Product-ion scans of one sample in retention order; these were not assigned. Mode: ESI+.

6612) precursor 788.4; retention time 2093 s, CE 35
- 771.5 (100)
- 675.4 (80)
- 772.6 (40)
- 528.4 (36)
- 657.5 (35)
- 676.5 (29)
- 658.4 (29)
- 529.5 (17)
- 511.4 (15)
- 770.5 (8)

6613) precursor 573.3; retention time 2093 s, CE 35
- 476.4 (100)
- 556.5 (95)
- 458.2 (42)
- 511.9 (24)
- 557.5 (23)
- 459.4 (19)
- 555.7 (18)
- 441.4 (14)
- 399.2 (13)
- 302.1 (9)

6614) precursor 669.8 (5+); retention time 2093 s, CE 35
- 1996.8 (100)
- 1987.8 (81)
- 805.3 (33)
- 634.9 (30)
- 1968.9 (29)
- 810.6 (20)
- 846.0 (18)
- 1975.2 (18)
- 1988.9 (17)
- 1934.9 (14)

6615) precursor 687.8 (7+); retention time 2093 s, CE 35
- 1941.9 (100)
- 676.8 (37)
- 679.6 (35)
- 1974.7 (32)
- 678.8 (31)
- 1980.8 (25)
- 1999.3 (25)
- 674.8 (18)
- 1933.4 (15)
- 673.1 (15)

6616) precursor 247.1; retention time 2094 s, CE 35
- 230.0 (100)
- 229.3 (13)
- 133.0 (3)

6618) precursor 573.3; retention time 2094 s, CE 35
- 556.4 (100)
- 476.4 (69)
- 511.8 (39)
- 458.3 (24)
- 459.4 (20)
- 557.6 (15)
- 441.5 (11)
- 302.2 (10)
- 512.6 (7)
- 214.3 (6)

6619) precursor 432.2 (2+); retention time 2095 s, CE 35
- 383.0 (100)
- 667.4 (24)
- 423.3 (19)
- 764.4 (12)
- 668.6 (11)
- 424.1 (6)
- 197.1 (4)
- 649.5 (3)
- 417.8 (3)
- 580.5 (3)

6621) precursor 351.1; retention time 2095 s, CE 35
- 148.0 (100)
- 333.2 (21)
- 204.0 (19)
- 129.9 (18)
- 332.3 (7)
- 288.1 (4)
- 175.9 (4)
- 341.6 (3)
- 315.1 (2)
- 314.3 (2)

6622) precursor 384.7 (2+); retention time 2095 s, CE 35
- 485.3 (100)
- 284.1 (71)
- 671.5 (61)
- 486.4 (25)
- 244.3 (17)
- 672.5 (16)
- 256.2 (15)
- 525.2 (9)
- 509.8 (9)
- 226.0 (7)

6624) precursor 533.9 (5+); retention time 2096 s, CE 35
- 614.1 (100)
- 639.4 (98)
- 1989.1 (80)
- 641.8 (71)
- 1889.9 (50)
- 1967.3 (48)
- 610.0 (46)
- 609.3 (45)
- 1973.2 (43)
- 635.1 (38)

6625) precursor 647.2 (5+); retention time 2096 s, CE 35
- 759.1 (100)
- 742.0 (65)
- 1979.2 (63)
- 808.5 (58)
- 1998.7 (47)
- 1969.9 (41)
- 1938.6 (38)
- 606.7 (37)
- 1986.6 (32)
- 607.7 (27)

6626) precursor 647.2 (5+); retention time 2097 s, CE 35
- 759.2 (100)
- 1998.1 (76)
- 1979.9 (51)
- 741.8 (43)
- 1913.6 (36)
- 1985.3 (26)
- 607.5 (26)
- 810.5 (26)
- 809.1 (25)
- 1957.8 (22)

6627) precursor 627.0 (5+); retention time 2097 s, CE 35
- 1998.5 (100)
- 1915.5 (57)
- 1928.5 (56)
- 1940.3 (50)
- 1895.3 (45)
- 581.4 (44)
- 1991.4 (38)
- 1983.1 (34)
- 774.8 (31)
- 1971.6 (30)

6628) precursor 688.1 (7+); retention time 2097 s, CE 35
- 678.8 (100)
- 679.6 (97)
- 676.0 (75)
- 677.2 (70)
- 672.9 (62)
- 1989.8 (53)
- 674.6 (37)
- 659.2 (36)
- 656.8 (32)
- 661.8 (31)

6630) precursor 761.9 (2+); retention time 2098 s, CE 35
- 672.0 (100)
- 1069.6 (85)
- 848.6 (54)
- 589.1 (45)
- 607.4 (45)
- 866.6 (40)
- 736.9 (39)
- 681.0 (37)
- 1232.0 (31)
- 535.4 (28)

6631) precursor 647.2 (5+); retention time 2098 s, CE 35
- 1971.9 (100)
- 759.0 (73)
- 606.9 (64)
- 759.6 (61)
- 808.6 (58)
- 634.8 (53)
- 741.9 (50)
- 1964.5 (50)
- 1966.0 (50)
- 1973.3 (43)

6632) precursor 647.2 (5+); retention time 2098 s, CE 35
- 759.2 (100)
- 741.9 (38)
- 634.8 (34)
- 808.7 (33)
- 606.7 (24)
- 810.5 (21)
- 1964.9 (16)
- 1997.9 (14)
- 607.5 (12)
- 406.0 (11)

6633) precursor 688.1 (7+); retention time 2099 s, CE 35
- 679.6 (100)
- 1978.2 (88)
- 1994.3 (87)
- 674.4 (56)
- 677.3 (55)
- 1854.3 (51)
- 678.8 (45)
- 675.9 (44)
- 655.9 (41)
- 676.7 (37)

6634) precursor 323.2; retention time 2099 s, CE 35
- 264.2 (100)
- 268.2 (100)
- 306.2 (54)
- 265.2 (42)
- 307.2 (21)
- 176.2 (19)
- 175.0 (16)
- 302.9 (14)
- 289.2 (12)
- 263.2 (11)

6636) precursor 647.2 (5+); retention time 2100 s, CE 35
- 759.2 (100)
- 808.6 (51)
- 1989.4 (42)
- 634.9 (32)
- 607.5 (26)
- 742.1 (24)
- 606.7 (24)
- 1996.4 (19)
- 810.6 (18)
- 1973.4 (15)

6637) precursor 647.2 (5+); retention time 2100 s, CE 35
- 759.3 (100)
- 1958.3 (30)
- 741.8 (30)
- 634.8 (28)
- 607.5 (27)
- 1837.4 (22)
- 1978.3 (22)
- 808.8 (22)
- 810.6 (21)
- 743.0 (20)

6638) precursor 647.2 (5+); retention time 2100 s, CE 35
- 759.2 (100)
- 808.7 (41)
- 1997.3 (40)
- 1964.8 (39)
- 741.9 (35)
- 634.9 (31)
- 606.7 (20)
- 607.5 (16)
- 406.0 (15)
- 810.6 (14)

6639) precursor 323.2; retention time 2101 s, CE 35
- 264.2 (100)
- 263.2 (79)
- 268.2 (46)
- 306.2 (42)
- 175.1 (42)
- 265.2 (28)
- 305.1 (20)
- 307.3 (19)
- 289.2 (18)
- 150.1 (14)

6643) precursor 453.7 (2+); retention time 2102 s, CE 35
- 678.4 (100)
- 229.1 (28)
- 690.4 (28)
- 445.0 (9)
- 388.2 (9)
- 679.4 (8)
- 660.4 (6)
- 217.1 (6)
- 436.0 (4)
- 547.4 (4)

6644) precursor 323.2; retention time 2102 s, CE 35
- 264.2 (100)
- 263.1 (84)
- 175.1 (47)
- 268.2 (42)
- 306.2 (41)
- 265.3 (28)
- 305.1 (20)
- 289.2 (19)
- 307.2 (15)
- 150.0 (13)

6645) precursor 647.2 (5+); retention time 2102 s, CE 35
- 759.5 (100)
- 808.5 (54)
- 758.8 (52)
- 742.0 (51)
- 607.5 (50)
- 606.7 (44)
- 634.8 (44)
- 810.5 (33)
- 1962.2 (28)
- 743.3 (27)

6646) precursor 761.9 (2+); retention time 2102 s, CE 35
- 884.1 (100)
- 887.3 (44)
- 607.4 (44)
- 743.8 (40)
- 526.2 (39)
- 879.4 (38)
- 659.8 (37)
- 671.7 (36)
- 967.4 (36)
- 722.5 (29)

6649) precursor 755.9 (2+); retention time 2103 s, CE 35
- 854.5 (100)
- 1219.2 (92)
- 494.5 (86)
- 1057.6 (74)
- 1219.9 (74)
- 529.4 (55)
- 674.6 (46)
- 856.9 (41)
- 737.2 (31)
- 373.2 (30)

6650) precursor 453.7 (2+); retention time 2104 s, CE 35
- 678.4 (100)
- 229.1 (29)
- 690.4 (24)
- 679.4 (11)
- 444.8 (8)
- 660.4 (6)
- 217.1 (6)
- 388.3 (6)
- 691.5 (4)
- 547.4 (4)

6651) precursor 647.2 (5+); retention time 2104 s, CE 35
- 759.1 (100)
- 741.9 (30)
- 1979.2 (28)
- 634.8 (27)
- 607.6 (26)
- 606.8 (21)
- 1878.7 (21)
- 808.3 (21)
- 810.5 (19)
- 406.0 (12)

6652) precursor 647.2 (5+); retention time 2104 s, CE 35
- 759.6 (100)
- 758.9 (77)
- 634.9 (54)
- 808.6 (43)
- 606.8 (41)
- 810.5 (38)
- 742.0 (36)
- 1991.1 (34)
- 1886.1 (29)
- 406.0 (26)

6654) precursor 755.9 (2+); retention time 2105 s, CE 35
- 854.5 (100)
- 1057.7 (80)
- 674.8 (74)
- 1219.6 (66)
- 494.4 (62)
- 529.3 (60)
- 737.5 (35)
- 913.9 (34)
- 274.2 (34)
- 746.2 (24)

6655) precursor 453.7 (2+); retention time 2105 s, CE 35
- 678.4 (100)
- 229.2 (32)
- 690.4 (31)
- 679.4 (17)
- 444.8 (9)
- 217.1 (8)
- 660.3 (8)
- 691.6 (8)
- 388.2 (7)
- 379.3 (6)

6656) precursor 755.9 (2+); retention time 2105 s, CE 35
- 1219.5 (100)
- 854.6 (82)
- 674.7 (67)
- 1057.5 (51)
- 610.1 (27)
- 292.0 (25)
- 529.3 (18)
- 494.4 (15)
- 274.1 (13)
- 1216.7 (11)

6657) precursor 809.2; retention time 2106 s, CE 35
- 793.3 (100)
- 795.5 (69)
- 792.2 (63)
- 797.2 (33)
- 764.7 (33)
- 781.3 (26)
- 759.0 (26)
- 789.3 (25)
- 787.4 (22)
- 786.8 (21)

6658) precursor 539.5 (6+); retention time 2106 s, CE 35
- 607.5 (100)
- 1991.4 (6)
- 742.0 (5)
- 1996.1 (5)
- 557.0 (4)
- 686.4 (4)
- 594.9 (4)
- 1986.9 (4)
- 1971.6 (4)
- 627.4 (3)

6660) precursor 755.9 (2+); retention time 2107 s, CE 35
- 854.7 (100)
- 1219.5 (68)
- 619.0 (56)
- 1057.5 (40)
- 674.8 (35)
- 274.0 (25)
- 369.5 (25)
- 746.9 (22)
- 852.4 (20)
- 257.7 (19)

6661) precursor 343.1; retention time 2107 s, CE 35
- 325.2 (100)
- 297.2 (70)
- 156.0 (25)
- 334.0 (11)
- 224.1 (10)
- 144.0 (4)
- 110.0 (4)
- 170.0 (2)
- 335.0 (2)
- 326.7 (1)

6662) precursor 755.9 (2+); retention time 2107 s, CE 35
- 1057.5 (100)
- 1219.5 (81)
- 854.6 (60)
- 610.1 (33)
- 529.3 (27)
- 674.8 (25)
- 292.1 (15)
- 657.3 (12)
- 494.4 (12)
- 274.0 (11)

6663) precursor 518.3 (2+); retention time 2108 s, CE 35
- 411.3 (100)
- 480.8 (24)
- 821.5 (13)
- 304.2 (5)
- 509.3 (3)
- 466.8 (3)
- 305.2 (2)
- 215.0 (2)
- 847.5 (2)
- 373.8 (2)

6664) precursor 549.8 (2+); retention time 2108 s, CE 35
- 492.5 (100)
- 483.7 (82)
- 541.4 (24)
- 983.6 (22)
- 855.6 (18)
- 469.6 (16)
- 484.4 (15)
- 970.5 (15)
- 459.4 (13)
- 856.7 (12)

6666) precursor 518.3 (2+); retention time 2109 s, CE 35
- 411.3 (100)
- 480.8 (33)
- 821.5 (14)
- 411.9 (13)
- 481.5 (5)
- 822.3 (3)
- 847.6 (3)
- 215.0 (3)
- 413.0 (2)
- 472.2 (2)

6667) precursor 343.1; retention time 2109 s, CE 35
- 325.1 (100)
- 297.2 (62)
- 156.0 (21)
- 224.1 (9)
- 334.0 (8)
- 144.1 (3)
- 170.1 (2)
- 109.9 (2)
- 327.7 (2)
- 307.3 (1)

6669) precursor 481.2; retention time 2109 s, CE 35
- 334.0 (100)
- 261.1 (50)
- 463.3 (42)
- 289.1 (40)
- 220.9 (20)
- 279.1 (7)
- 469.3 (5)
- 243.2 (5)
- 193.1 (5)
- 459.0 (4)

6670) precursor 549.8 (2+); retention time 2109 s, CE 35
- 483.8 (100)
- 492.6 (59)
- 541.3 (31)
- 970.7 (26)
- 983.7 (25)
- 459.4 (19)
- 484.5 (15)
- 397.4 (14)
- 855.7 (13)
- 971.5 (11)

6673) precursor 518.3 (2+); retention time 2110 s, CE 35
- 411.3 (100)
- 480.8 (27)
- 821.5 (16)
- 412.0 (7)
- 471.7 (4)
- 466.9 (3)
- 305.3 (3)
- 304.3 (3)
- 847.4 (2)
- 822.5 (2)

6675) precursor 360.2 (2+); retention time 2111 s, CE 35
- 342.1 (100)
- 442.3 (47)
- 229.0 (26)
- 279.2 (20)
- 132.1 (13)
- 247.2 (10)
- 539.4 (9)
- 324.0 (7)
- 211.0 (4)
- 351.7 (4)

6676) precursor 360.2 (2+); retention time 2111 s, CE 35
- 442.3 (100)
- 342.1 (96)
- 279.1 (69)
- 539.4 (24)
- 229.0 (20)
- 132.0 (10)
- 443.5 (10)
- 343.1 (8)
- 351.7 (7)
- 589.5 (7)

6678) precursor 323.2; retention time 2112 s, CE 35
- 263.2 (100)
- 264.1 (52)
- 175.1 (42)
- 305.2 (40)
- 306.2 (23)
- 288.2 (16)
- 150.1 (14)
- 289.2 (14)
- 115.0 (8)
- 158.0 (8)

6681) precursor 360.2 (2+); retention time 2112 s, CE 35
- 342.2 (100)
- 442.4 (49)
- 229.0 (25)
- 279.2 (22)
- 132.0 (11)
- 539.5 (10)
- 247.1 (7)
- 324.1 (6)
- 211.0 (5)
- 351.8 (4)

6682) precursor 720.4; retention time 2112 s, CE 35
- 442.4 (100)
- 702.4 (9)
- 658.6 (8)
- 369.3 (7)
- 343.5 (6)
- 279.1 (5)
- 341.4 (5)
- 676.5 (4)
- 311.3 (4)
- 703.7 (4)

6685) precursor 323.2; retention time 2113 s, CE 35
- 263.1 (100)
- 264.2 (54)
- 305.2 (39)
- 175.0 (38)
- 306.1 (24)
- 289.2 (16)
- 288.2 (12)
- 150.1 (10)
- 158.1 (8)
- 115.0 (8)

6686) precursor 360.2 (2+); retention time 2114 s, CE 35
- 342.1 (100)
- 442.3 (55)
- 228.9 (31)
- 279.2 (29)
- 132.0 (15)
- 539.4 (12)
- 324.1 (8)
- 351.7 (5)
- 243.1 (4)
- 343.1 (4)

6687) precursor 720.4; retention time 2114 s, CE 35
- 442.4 (100)
- 658.6 (22)
- 702.5 (17)
- 369.4 (11)
- 676.5 (10)
- 424.3 (9)
- 392.3 (8)
- 619.5 (7)
- 343.3 (7)
- 279.1 (6)

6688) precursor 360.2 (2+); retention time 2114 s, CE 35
- 442.3 (100)
- 342.1 (93)
- 279.1 (62)
- 229.0 (24)
- 539.4 (24)
- 351.8 (15)
- 443.5 (8)
- 132.0 (8)
- 491.3 (7)
- 230.2 (7)

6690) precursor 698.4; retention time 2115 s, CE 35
- 482.3 (100)
- 528.4 (98)
- 383.3 (10)
- 312.2 (9)
- 454.2 (8)
- 464.2 (8)
- 318.3 (7)
- 680.3 (6)
- 294.2 (5)
- 687.6 (4)

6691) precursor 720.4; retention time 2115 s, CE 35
- 442.4 (100)
- 658.4 (28)
- 676.5 (19)
- 702.5 (17)
- 369.4 (15)
- 619.5 (9)
- 343.3 (6)
- 279.2 (5)
- 424.4 (5)
- 392.3 (4)

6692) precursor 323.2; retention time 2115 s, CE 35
- 263.1 (100)
- 264.2 (55)
- 305.2 (44)
- 175.1 (37)
- 306.2 (24)
- 288.3 (21)
- 289.2 (17)
- 150.1 (10)
- 158.1 (8)
- 115.0 (8)

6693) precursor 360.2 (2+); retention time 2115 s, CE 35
- 342.1 (100)
- 442.3 (76)
- 279.2 (48)
- 229.0 (23)
- 539.5 (17)
- 132.1 (10)
- 351.9 (9)
- 443.4 (6)
- 230.2 (5)
- 324.2 (4)

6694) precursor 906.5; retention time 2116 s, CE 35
- 678.4 (100)
- 660.4 (24)
- 462.3 (8)
- 888.6 (5)
- 642.4 (5)
- 602.4 (4)
- 444.3 (4)
- 690.5 (4)
- 624.5 (3)
- 476.3 (2)

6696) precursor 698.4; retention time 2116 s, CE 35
- 482.3 (100)
- 528.3 (86)
- 383.2 (10)
- 464.3 (8)
- 680.3 (7)
- 312.2 (7)
- 454.3 (7)
- 318.1 (4)
- 510.2 (3)
- 579.5 (2)

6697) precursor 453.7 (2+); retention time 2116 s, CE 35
- 678.4 (100)
- 229.2 (30)
- 679.4 (27)
- 690.4 (26)
- 444.9 (16)
- 691.5 (10)
- 388.5 (9)
- 660.3 (7)
- 217.1 (7)
- 547.3 (5)

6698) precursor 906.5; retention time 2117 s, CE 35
- 678.4 (100)
- 660.4 (22)
- 642.4 (7)
- 462.4 (7)
- 888.5 (5)
- 690.3 (3)
- 602.5 (3)
- 444.3 (3)
- 529.4 (2)
- 547.4 (2)

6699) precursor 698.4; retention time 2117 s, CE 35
- 482.3 (100)
- 528.3 (85)
- 483.3 (32)
- 529.4 (28)
- 464.3 (9)
- 383.3 (7)
- 680.4 (7)
- 312.3 (7)
- 454.3 (5)
- 681.5 (5)

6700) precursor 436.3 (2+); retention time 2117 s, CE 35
- 644.5 (100)
- 427.7 (79)
- 419.0 (38)
- 515.4 (26)
- 758.5 (23)
- 228.1 (21)
- 645.6 (19)
- 288.3 (15)
- 401.4 (14)
- 175.2 (13)

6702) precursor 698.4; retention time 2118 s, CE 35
- 482.3 (100)
- 528.3 (99)
- 383.3 (14)
- 680.3 (10)
- 464.4 (10)
- 312.3 (10)
- 454.4 (8)
- 318.3 (4)
- 294.2 (4)
- 579.3 (2)

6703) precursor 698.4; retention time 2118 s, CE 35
- 482.3 (100)
- 528.4 (86)
- 529.4 (31)
- 483.3 (27)
- 464.3 (12)
- 312.3 (9)
- 383.2 (7)
- 680.3 (7)
- 454.4 (6)
- 318.3 (4)

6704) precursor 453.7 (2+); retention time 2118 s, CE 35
- 678.3 (100)
- 679.4 (36)
- 229.1 (32)
- 690.4 (29)
- 445.0 (13)
- 388.4 (12)
- 691.4 (11)
- 217.1 (9)
- 660.4 (6)
- 379.2 (5)

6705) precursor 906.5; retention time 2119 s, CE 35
- 678.5 (100)
- 660.4 (24)
- 462.3 (9)
- 642.3 (7)
- 888.5 (6)
- 690.4 (4)
- 624.3 (3)
- 444.3 (2)
- 625.4 (2)
- 547.4 (2)

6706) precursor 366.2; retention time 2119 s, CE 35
- 201.1 (100)
- 129.0 (37)
- 348.2 (22)
- 330.2 (12)
- 261.1 (8)
- 147.1 (7)
- 219.2 (7)
- 349.3 (5)
- 130.0 (4)
- 183.0 (2)

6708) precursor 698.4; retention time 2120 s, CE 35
- 482.3 (100)
- 528.3 (77)
- 529.4 (23)
- 483.4 (20)
- 464.3 (11)
- 680.3 (8)
- 383.2 (7)
- 312.2 (6)
- 454.3 (5)
- 318.3 (3)

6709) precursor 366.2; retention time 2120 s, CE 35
- 201.1 (100)
- 129.1 (39)
- 348.3 (23)
- 261.1 (13)
- 330.3 (9)
- 349.3 (9)
- 219.2 (8)
- 147.0 (3)
- 322.1 (2)
- 130.1 (2)

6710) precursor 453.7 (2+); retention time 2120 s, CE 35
- 678.4 (100)
- 679.4 (29)
- 229.1 (29)
- 690.4 (23)
- 444.9 (13)
- 388.4 (10)
- 691.4 (9)
- 217.1 (9)
- 379.5 (6)
- 680.5 (6)

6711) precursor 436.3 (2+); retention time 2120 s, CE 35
- 644.5 (100)
- 427.9 (66)
- 515.4 (27)
- 288.2 (21)
- 419.4 (20)
- 645.6 (20)
- 418.7 (19)
- 228.0 (18)
- 427.3 (18)
- 758.5 (17)

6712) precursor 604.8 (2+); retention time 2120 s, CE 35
- 803.3 (100)
- 406.3 (70)
- 1059.5 (55)
- 931.3 (47)
- 736.4 (39)
- 530.5 (38)
- 552.9 (35)
- 557.7 (29)
- 763.4 (28)
- 587.6 (26)

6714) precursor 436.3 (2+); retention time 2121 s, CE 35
- 644.5 (100)
- 427.7 (88)
- 758.5 (26)
- 515.4 (25)
- 645.6 (23)
- 288.3 (20)
- 401.4 (19)
- 680.4 (19)
- 418.7 (18)
- 228.0 (18)

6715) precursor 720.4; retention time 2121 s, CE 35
- 658.5 (100)
- 676.4 (81)
- 702.5 (56)
- 619.5 (42)
- 442.4 (21)
- 614.6 (15)
- 575.5 (7)
- 550.4 (7)
- 601.5 (6)
- 659.5 (6)

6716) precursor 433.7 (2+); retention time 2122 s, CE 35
- 604.4 (100)
- 263.1 (43)
- 425.5 (33)
- 605.6 (25)
- 424.9 (21)
- 360.4 (20)
- 410.8 (12)
- 513.3 (7)
- 576.4 (6)
- 587.5 (6)

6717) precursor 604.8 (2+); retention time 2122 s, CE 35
- 406.1 (100)
- 803.3 (75)
- 1059.6 (63)
- 736.5 (54)
- 557.7 (53)
- 965.5 (44)
- 530.3 (40)
- 931.4 (34)
- 546.1 (32)
- 634.3 (29)

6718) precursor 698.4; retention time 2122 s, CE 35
- 483.3 (100)
- 529.3 (98)
- 484.4 (71)
- 530.4 (71)
- 482.3 (48)
- 528.3 (27)
- 682.5 (13)
- 384.3 (11)
- 465.4 (11)
- 681.4 (9)

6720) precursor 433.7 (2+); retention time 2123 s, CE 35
- 604.4 (100)
- 425.1 (47)
- 263.1 (44)
- 605.5 (33)
- 411.0 (21)
- 360.3 (14)
- 587.4 (12)
- 586.5 (8)
- 513.4 (7)
- 264.1 (6)

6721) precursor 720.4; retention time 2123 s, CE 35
- 658.5 (100)
- 676.5 (98)
- 702.5 (61)
- 619.5 (53)
- 442.3 (9)
- 614.5 (9)
- 677.5 (7)
- 575.5 (6)
- 504.4 (6)
- 476.4 (5)

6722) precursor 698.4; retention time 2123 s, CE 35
- 483.3 (100)
- 529.4 (84)
- 482.3 (43)
- 528.5 (42)
- 484.4 (20)
- 530.4 (19)
- 681.3 (12)
- 465.3 (10)
- 384.3 (6)
- 312.2 (5)

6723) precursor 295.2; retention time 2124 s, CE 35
- 166.0 (100)
- 278.2 (27)
- 136.0 (21)
- 119.9 (14)
- 249.1 (6)
- 277.1 (6)
- 276.1 (2)
- 232.1 (2)
- 250.1 (2)
- 119.1 (1)

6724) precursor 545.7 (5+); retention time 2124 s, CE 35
- 639.3 (100)
- 1974.7 (99)
- 479.9 (66)
- 472.9 (61)
- 810.6 (47)
- 405.8 (45)
- 639.9 (43)
- 667.8 (34)
- 1994.1 (34)
- 1935.5 (31)

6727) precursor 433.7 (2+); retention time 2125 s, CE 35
- 604.4 (100)
- 425.1 (44)
- 263.2 (42)
- 605.4 (25)
- 360.3 (22)
- 411.0 (18)
- 425.9 (8)
- 513.3 (8)
- 576.5 (6)
- 360.9 (6)

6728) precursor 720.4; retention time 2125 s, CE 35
- 658.5 (100)
- 676.5 (78)
- 702.5 (69)
- 619.4 (45)
- 614.6 (12)
- 504.4 (8)
- 550.5 (7)
- 659.5 (7)
- 575.4 (6)
- 677.6 (6)

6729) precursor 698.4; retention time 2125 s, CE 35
- 483.3 (100)
- 529.3 (88)
- 482.3 (39)
- 528.3 (29)
- 530.3 (24)
- 484.3 (20)
- 681.4 (11)
- 465.3 (11)
- 384.2 (6)
- 312.3 (5)

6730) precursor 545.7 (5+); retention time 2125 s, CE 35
- 1988.3 (100)
- 1976.2 (71)
- 1989.9 (60)
- 639.4 (56)
- 479.9 (51)
- 1966.6 (48)
- 405.9 (48)
- 1981.6 (33)
- 472.9 (33)
- 1907.9 (30)

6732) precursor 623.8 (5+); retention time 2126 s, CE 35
- 577.6 (100)
- 1986.2 (85)
- 1876.7 (79)
- 769.4 (67)
- 770.1 (54)
- 810.6 (53)
- 1949.3 (49)
- 676.5 (39)
- 405.9 (37)
- 1989.1 (35)

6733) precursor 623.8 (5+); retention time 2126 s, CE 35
- 769.5 (100)
- 577.4 (68)
- 810.6 (47)
- 1967.0 (34)
- 406.0 (34)
- 710.0 (34)
- 1930.0 (29)
- 1996.4 (28)
- 682.1 (26)
- 601.7 (25)

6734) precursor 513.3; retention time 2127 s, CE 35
- 251.1 (100)
- 263.2 (81)
- 234.2 (26)
- 166.0 (5)
- 495.3 (4)
- 223.3 (3)
- 400.1 (3)
- 494.6 (2)
- 504.1 (2)
- 207.1 (2)

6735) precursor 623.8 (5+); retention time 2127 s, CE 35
- 577.6 (100)
- 769.4 (88)
- 810.5 (50)
- 406.0 (41)
- 770.2 (41)
- 755.0 (27)
- 1986.7 (25)
- 709.7 (24)
- 682.3 (24)
- 1959.3 (22)

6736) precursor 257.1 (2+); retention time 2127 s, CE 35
- 234.2 (100)
- 251.2 (60)
- 400.2 (59)
- 263.2 (47)
- 366.3 (18)
- 382.3 (13)
- 166.1 (8)
- 401.2 (6)
- 120.0 (6)
- 86.0 (4)

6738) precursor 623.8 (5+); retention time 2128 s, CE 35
- 769.5 (100)
- 577.9 (63)
- 406.0 (55)
- 810.5 (53)
- 1994.7 (48)
- 770.1 (47)
- 577.2 (42)
- 601.7 (38)
- 710.1 (36)
- 755.2 (34)

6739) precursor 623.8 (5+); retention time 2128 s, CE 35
- 769.5 (100)
- 577.6 (91)
- 1980.3 (81)
- 810.6 (45)
- 405.9 (42)
- 709.9 (28)
- 811.5 (25)
- 682.7 (25)
- 755.1 (24)
- 770.3 (23)

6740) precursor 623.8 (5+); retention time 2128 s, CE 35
- 577.4 (100)
- 769.4 (89)
- 810.6 (52)
- 710.1 (46)
- 770.1 (46)
- 406.0 (39)
- 682.3 (37)
- 1913.6 (33)
- 1919.2 (31)
- 755.2 (29)

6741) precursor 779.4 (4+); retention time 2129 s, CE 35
- 769.6 (100)
- 810.5 (42)
- 1001.5 (30)
- 1939.0 (22)
- 1978.5 (21)
- 811.5 (20)
- 763.5 (17)
- 731.9 (13)
- 909.4 (13)
- 1002.4 (12)

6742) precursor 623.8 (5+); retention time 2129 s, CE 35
- 769.5 (100)
- 577.5 (54)
- 810.5 (44)
- 405.9 (42)
- 709.9 (34)
- 682.2 (31)
- 755.1 (26)
- 714.2 (22)
- 1989.7 (21)
- 601.6 (17)

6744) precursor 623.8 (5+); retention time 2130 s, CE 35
- 577.5 (100)
- 769.4 (73)
- 1979.2 (66)
- 1983.1 (65)
- 810.6 (58)
- 709.9 (49)
- 406.0 (49)
- 770.0 (48)
- 1849.1 (40)
- 755.2 (38)

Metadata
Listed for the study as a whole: food metagenome, blank sample
Instrument: LTQ-FT (Thermo Fisher Scientific)
Run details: organism: food metagenome; food: Cheese (Parmesan)
Dataset: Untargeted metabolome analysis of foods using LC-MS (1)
